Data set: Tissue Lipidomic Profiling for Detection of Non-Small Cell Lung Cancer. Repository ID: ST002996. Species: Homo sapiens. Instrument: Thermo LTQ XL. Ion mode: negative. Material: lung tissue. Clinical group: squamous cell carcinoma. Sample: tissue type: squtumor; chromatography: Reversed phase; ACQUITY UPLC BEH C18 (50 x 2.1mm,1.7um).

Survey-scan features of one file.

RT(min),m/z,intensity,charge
6.50,832.589,1.0e5,-
6.50,152.034,8.1e4,-
6.50,147.055,7.1e4,-
6.50,210.041,6.7e4,-
6.50,211.026,5.7e4,-
6.52,873.553,2.0e5,1
6.52,787.552,1.6e5,-
6.52,819.551,1.4e5,-
6.54,734.499,2.8e5,1
6.54,820.551,2.0e5,-
6.54,896.563,1.6e5,1
6.54,226.036,9.6e4,-
6.54,662.477,7.5e4,-
6.54,125.023,7.1e4,-
6.56,736.533,1.5e5,-
6.56,885.476,1.3e5,-
6.56,188.009,7.2e4,-
6.56,179.045,5.5e4,-
6.56,120.055,5.4e4,-
6.56,262.074,5.1e4,-
6.59,802.499,1.5e5,-
6.59,244.067,7.3e4,-
6.61,761.555,4.1e5,-
6.61,221.389,3.3e5,2
6.61,886.646,3.0e5,-
6.61,265.148,1.0e5,-
6.61,101.398,7.2e4,-
6.61,232.988,6.5e4,-
6.63,862.598,5.6e5,1
6.63,734.535,4.2e5,1
6.63,708.498,1.9e5,1
6.63,145.003,7.8e4,-
6.63,140.034,5.4e4,-
6.65,724.511,9.6e4,-
6.65,208.026,9.0e4,-
6.69,885.436,3.1e5,1
6.69,221.640,1.7e5,-
6.69,885.411,1.5e5,-
6.69,200.046,6.3e4,-
6.71,688.492,3.5e5,-
